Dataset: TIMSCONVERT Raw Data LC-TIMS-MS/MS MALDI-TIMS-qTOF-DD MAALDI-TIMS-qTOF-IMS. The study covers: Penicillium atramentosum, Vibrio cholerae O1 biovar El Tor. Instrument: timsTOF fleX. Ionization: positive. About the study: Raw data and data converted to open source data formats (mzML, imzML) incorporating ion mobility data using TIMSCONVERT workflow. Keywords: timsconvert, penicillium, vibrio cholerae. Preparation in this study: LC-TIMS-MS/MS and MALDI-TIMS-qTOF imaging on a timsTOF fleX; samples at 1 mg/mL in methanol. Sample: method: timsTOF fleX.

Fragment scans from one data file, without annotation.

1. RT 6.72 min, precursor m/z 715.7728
masses = [102.0694, 109.0781, 124.0820, 129.0921, 133.0870, 133.0888, 133.0907, 146.0970, 177.1168, 396.2526, 414.2635, 713.4646, 713.7855, 713.7897, 713.7981, 714.1232, 714.1275, 714.1317]
heights = [0.355, 0.306, 1.000, 0.384, 0.885, 0.543, 0.359, 0.425, 0.330, 0.298, 0.364, 0.575, 0.932, 0.662, 0.472, 0.404, 0.751, 0.406]

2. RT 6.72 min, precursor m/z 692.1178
masses = [102.0662, 102.0694, 103.0745, 109.0765, 117.0928, 124.0838, 129.0921, 131.0892, 131.0910, 133.0852, 133.0870, 133.0888, 294.7018, 319.2161, 329.8973, 334.1964, 362.9082, 466.3130]
heights = [0.298, 0.335, 0.341, 0.531, 0.428, 0.329, 0.349, 0.454, 0.321, 0.633, 1.000, 0.379, 0.357, 0.306, 0.383, 0.300, 0.312, 0.548]

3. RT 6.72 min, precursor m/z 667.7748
masses = [101.0613, 102.0678, 102.0694, 102.0710, 109.0781, 124.0838, 133.0870, 133.0888, 147.1015, 177.1147, 329.2289, 662.1046, 662.1086, 662.4380, 662.7757, 667.7728, 667.7769, 667.7809]
heights = [0.187, 0.414, 0.374, 0.135, 0.180, 0.207, 0.262, 1.000, 0.152, 0.137, 0.182, 0.205, 0.160, 0.398, 0.279, 0.297, 0.296, 0.379]

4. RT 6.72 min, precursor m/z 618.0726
masses = [102.0662, 102.0694, 102.0710, 109.0765, 124.0820, 133.0870, 133.0888, 133.0907, 153.1050, 270.1815, 325.2155, 339.2332, 342.2056, 359.8381, 365.8826, 374.4318, 475.5583, 547.7430]
heights = [0.369, 0.806, 0.326, 0.299, 0.823, 1.000, 0.424, 0.350, 0.274, 0.261, 0.233, 0.224, 0.311, 0.295, 0.312, 0.248, 0.287, 0.234]

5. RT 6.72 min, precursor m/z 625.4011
masses = [102.0678, 102.0694, 102.0710, 103.0777, 109.0765, 109.0781, 124.0820, 131.0892, 133.0852, 133.0870, 133.0888, 177.1147, 330.8796, 618.4066, 619.7316, 620.0582, 623.7468, 625.4055]
heights = [0.521, 0.241, 0.290, 0.260, 0.309, 0.780, 0.418, 0.337, 0.295, 0.612, 1.000, 0.401, 0.223, 0.241, 0.224, 0.228, 0.452, 0.284]

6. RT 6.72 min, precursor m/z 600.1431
masses = [102.0694, 103.0745, 124.0820, 129.0921, 133.0870, 133.0888, 177.1126, 177.1147, 269.8440, 270.8417, 294.9949, 320.2220, 338.9015, 369.2485, 377.4314, 421.4768, 490.2890, 595.0220]
heights = [0.438, 0.406, 0.554, 0.270, 0.294, 1.000, 0.309, 0.463, 0.247, 0.238, 0.232, 0.465, 0.235, 0.218, 0.240, 0.228, 0.218, 0.230]

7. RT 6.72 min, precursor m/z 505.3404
masses = [102.0694, 103.0793, 109.0798, 124.0785, 153.1031, 205.7841, 215.8143, 220.1516, 235.1565, 241.8088, 289.8578, 299.8678, 306.8642, 307.1993, 316.1910, 316.1994, 322.2074, 401.2130]
heights = [0.989, 1.000, 0.750, 0.587, 0.592, 0.620, 0.527, 0.918, 0.543, 0.609, 0.554, 0.625, 0.810, 0.625, 0.766, 0.549, 0.543, 0.712]

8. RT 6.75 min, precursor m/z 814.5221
masses = [102.0678, 102.0710, 103.0777, 109.0781, 124.0820, 124.0838, 129.0921, 129.0939, 133.0834, 133.0870, 133.0888, 133.0907, 134.0934, 147.1053, 147.1092, 177.1126, 279.8592, 320.1796]
heights = [0.201, 0.201, 0.271, 0.285, 1.000, 0.203, 0.212, 0.232, 0.283, 0.748, 0.380, 0.285, 0.238, 0.189, 0.199, 0.267, 0.193, 0.214]

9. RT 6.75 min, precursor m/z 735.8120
masses = [102.0694, 124.0785, 124.0855, 129.0921, 131.0910, 133.0870, 133.0888, 177.1147, 190.1214, 292.1924, 308.7106, 315.7191, 377.9197, 402.9368, 412.9362, 475.3033, 496.9950, 500.0011]
heights = [0.325, 0.337, 0.210, 0.310, 0.287, 0.225, 1.000, 0.256, 0.349, 0.305, 0.212, 0.260, 0.265, 0.222, 0.234, 0.292, 0.231, 0.212]

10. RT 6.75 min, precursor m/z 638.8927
masses = [111.0560, 117.0911, 127.0748, 292.9222, 319.1878, 335.8596, 358.2391, 363.8812, 382.8510, 422.2493, 429.2433, 453.2541, 514.3069, 544.6776, 605.3625, 626.3622, 634.3846, 638.9022]
heights = [0.528, 0.502, 0.762, 0.684, 1.000, 0.539, 0.575, 0.539, 0.446, 0.793, 0.461, 0.425, 0.617, 0.451, 0.497, 0.497, 0.456, 0.430]

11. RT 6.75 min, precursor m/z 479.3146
masses = [101.0597, 109.0765, 131.0910, 133.0888, 143.0568, 145.0179, 153.1070, 177.1147, 197.1290, 220.1258, 221.1422, 230.1598, 257.1803, 261.1387, 280.6926, 286.6892, 324.2131, 335.2083]
heights = [0.486, 0.545, 0.427, 0.386, 0.414, 0.400, 0.405, 0.400, 0.423, 1.000, 0.459, 0.491, 0.500, 0.518, 0.386, 0.446, 0.577, 0.459]

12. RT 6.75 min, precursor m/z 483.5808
masses = [95.0268, 133.0870, 204.1348, 213.1460, 240.1578, 247.8045, 271.1331, 285.1794, 288.8552, 289.1642, 306.8642, 307.8533, 362.2192, 373.2005, 378.2147, 400.2387, 402.7370, 462.9373]
heights = [0.451, 0.723, 0.528, 0.482, 0.795, 1.000, 0.467, 0.574, 0.436, 0.543, 0.467, 0.426, 0.703, 0.523, 0.502, 0.610, 0.441, 0.549]

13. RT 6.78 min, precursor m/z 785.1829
masses = [101.0597, 101.0613, 102.0678, 102.0694, 103.0745, 129.0921, 131.0711, 131.0910, 133.0870, 133.0888, 133.0907, 146.0970, 177.1168, 259.1735, 382.7489, 416.2762, 785.1738, 785.1782]
heights = [0.263, 0.221, 1.000, 0.582, 0.235, 0.320, 0.172, 0.265, 0.863, 0.557, 0.194, 0.173, 0.175, 0.199, 0.167, 0.248, 0.283, 0.230]

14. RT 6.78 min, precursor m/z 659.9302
masses = [124.0838, 133.0907, 147.1015, 168.1090, 284.8593, 383.2592, 407.9420, 411.7489, 427.4673, 522.4959, 526.3137, 545.0244, 604.7522, 613.6411, 626.6668, 638.7545, 645.6022, 654.7207]
heights = [0.833, 0.748, 0.533, 1.000, 0.548, 0.519, 0.605, 0.538, 0.590, 0.624, 0.519, 0.590, 0.538, 0.548, 0.652, 0.700, 0.543, 0.519]

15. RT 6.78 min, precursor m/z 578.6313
masses = [102.0678, 102.0694, 102.0710, 109.0781, 113.0634, 117.0945, 124.0820, 133.0870, 133.0888, 168.1049, 168.1090, 177.1168, 177.1189, 197.1290, 312.9594, 318.8773, 328.8820, 368.1895]
heights = [0.226, 0.541, 0.243, 0.304, 0.237, 0.225, 0.309, 1.000, 0.223, 0.239, 0.293, 0.368, 0.236, 0.283, 0.225, 0.263, 0.254, 0.251]

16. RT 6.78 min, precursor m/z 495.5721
masses = [102.0662, 133.0870, 133.0888, 147.1034, 177.1147, 177.1210, 215.7888, 217.1233, 263.1677, 269.8206, 287.6961, 289.1615, 309.8584, 318.8773, 320.2050, 321.8671, 345.2379, 371.2280]
heights = [0.546, 1.000, 0.908, 0.605, 0.977, 0.537, 0.592, 0.542, 0.564, 0.504, 0.495, 0.523, 0.514, 0.665, 0.610, 0.486, 0.615, 0.812]

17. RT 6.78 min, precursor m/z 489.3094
masses = [102.0678, 103.0761, 133.0852, 133.0888, 133.0961, 168.0988, 168.1090, 177.1147, 178.1193, 187.7819, 209.1094, 221.1398, 230.8244, 235.1686, 256.9092, 269.1643, 299.8568, 352.2110]
heights = [0.806, 0.780, 0.715, 0.677, 0.535, 0.470, 0.479, 1.000, 0.500, 0.595, 0.474, 0.703, 0.500, 0.530, 0.521, 0.487, 0.517, 0.470]

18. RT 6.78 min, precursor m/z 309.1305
masses = [111.0443, 163.0399, 163.1105, 181.1246, 191.1075, 191.1119, 209.1094, 209.1139, 209.1162, 209.1185, 209.1208, 237.1113, 237.1137, 237.1161, 255.1190, 255.1216, 255.1241, 291.1992]
heights = [0.247, 0.133, 0.121, 0.115, 0.151, 0.128, 0.195, 0.151, 0.176, 0.197, 1.000, 0.416, 0.881, 0.471, 0.266, 0.297, 0.183, 0.115]

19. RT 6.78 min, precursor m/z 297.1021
masses = [217.0954, 241.0844, 252.0841, 256.9092, 258.0147, 261.1004, 269.1150, 297.1021, 297.1049]
heights = [0.040, 0.069, 0.066, 0.033, 0.008, 0.031, 0.052, 0.586, 1.000]

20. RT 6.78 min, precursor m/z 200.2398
masses = [116.1423, 116.1440, 116.1474, 117.1493, 200.2363, 200.2386, 200.2408, 200.2430]
heights = [0.094, 0.081, 0.037, 0.038, 0.408, 0.596, 1.000, 0.423]

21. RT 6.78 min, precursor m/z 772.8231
masses = [102.0678, 102.0694, 103.0745, 109.0781, 133.0852, 133.0870, 133.0888, 133.0907, 255.8414, 329.7222, 427.9478, 655.7522, 770.8398, 770.8442, 771.1689, 771.1777, 772.8154, 772.8330]
heights = [1.000, 0.733, 0.711, 0.310, 0.395, 0.784, 0.373, 0.442, 0.442, 0.320, 0.483, 0.364, 0.317, 0.389, 0.483, 0.674, 0.492, 0.373]

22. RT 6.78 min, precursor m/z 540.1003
masses = [133.0870, 133.0888, 147.1034, 168.1070, 177.1147, 205.8113, 212.1343, 212.1389, 243.8280, 268.1645, 281.1641, 305.2111, 310.2146, 318.8858, 324.8821, 385.2448, 411.9381, 495.3055]
heights = [0.461, 1.000, 0.387, 0.336, 0.360, 0.354, 0.530, 0.435, 0.366, 0.565, 0.348, 0.411, 0.342, 0.357, 0.393, 0.536, 0.449, 0.387]

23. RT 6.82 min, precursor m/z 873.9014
masses = [101.0597, 109.0781, 117.0911, 129.0921, 133.0870, 133.0888, 134.0898, 135.1018, 146.0970, 147.1034, 153.1050, 168.1111, 182.1256, 191.1316, 212.1413, 646.0801, 712.4646, 873.9087]
heights = [0.145, 0.219, 0.179, 0.241, 1.000, 0.930, 0.154, 0.215, 0.149, 0.145, 0.205, 0.138, 0.142, 0.205, 0.149, 0.181, 0.181, 0.215]

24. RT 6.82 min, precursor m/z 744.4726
masses = [102.0662, 102.0678, 102.0694, 111.0743, 127.0766, 131.0910, 133.0870, 133.0888, 197.1290, 249.1696, 278.8556, 310.8857, 351.2241, 360.2249, 391.7452, 452.2823, 636.7511, 742.4733]
heights = [0.368, 0.705, 1.000, 0.473, 0.365, 0.375, 0.778, 0.832, 0.343, 0.397, 0.409, 0.368, 0.387, 0.355, 0.495, 0.365, 0.359, 0.441]

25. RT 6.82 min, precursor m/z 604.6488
masses = [102.0678, 102.0694, 109.0781, 113.0617, 124.0838, 133.0870, 133.0888, 133.0907, 177.1147, 209.1254, 221.1445, 259.8405, 284.6886, 321.7112, 323.0078, 354.2424, 376.0113, 379.0018]
heights = [0.521, 0.388, 0.569, 0.345, 0.605, 1.000, 0.644, 0.474, 0.333, 0.423, 0.421, 0.326, 0.363, 0.337, 0.331, 0.406, 0.354, 0.341]

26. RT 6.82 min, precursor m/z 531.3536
masses = [102.0694, 103.0761, 109.0814, 111.0543, 117.0586, 129.0939, 133.0870, 133.0888, 143.1079, 160.1112, 204.1122, 284.8700, 298.8452, 310.0337, 316.7110, 378.2546, 394.2796, 476.3374]
heights = [1.000, 0.556, 0.464, 0.450, 0.393, 0.403, 0.727, 0.775, 0.365, 0.375, 0.775, 0.406, 0.369, 0.413, 0.440, 0.375, 0.423, 0.386]

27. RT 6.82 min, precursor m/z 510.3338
masses = [102.0694, 129.0939, 131.0711, 133.0852, 133.0870, 133.0888, 133.0943, 191.1316, 197.1202, 197.1313, 206.1356, 260.1437, 271.1539, 284.8593, 295.1822, 314.8913, 333.8932, 416.2859]
heights = [1.000, 0.852, 0.438, 0.339, 0.451, 0.543, 0.339, 0.372, 0.549, 0.421, 0.553, 0.411, 0.408, 0.421, 0.359, 0.339, 0.428, 0.359]

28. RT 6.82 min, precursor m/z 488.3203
masses = [102.0694, 133.0870, 133.0888, 143.0984, 168.1090, 175.0974, 175.1183, 177.1147, 217.8015, 224.8281, 246.8229, 265.1685, 305.6778, 322.6557, 323.2237, 373.2036, 418.2711, 429.2957]
heights = [0.527, 1.000, 0.628, 0.440, 0.468, 0.578, 0.463, 0.482, 0.486, 0.527, 0.546, 0.431, 0.504, 0.468, 0.472, 0.482, 0.472, 0.477]

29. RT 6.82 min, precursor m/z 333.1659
masses = [257.0105, 277.1087, 333.1630, 333.1659, 333.1688]
heights = [0.018, 0.079, 0.707, 0.502, 1.000]

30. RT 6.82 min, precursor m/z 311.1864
masses = [107.0509, 109.0302, 111.0460, 125.0627, 135.0485, 209.1185, 209.1208, 210.1229, 237.1113, 237.1137, 237.1161, 238.1198, 255.1241, 255.1266, 256.1271, 293.1711, 293.1738, 294.1785]
heights = [0.112, 0.200, 0.423, 0.116, 0.130, 0.422, 1.000, 0.152, 0.449, 0.777, 0.958, 0.193, 0.445, 0.267, 0.127, 0.115, 0.122, 0.116]
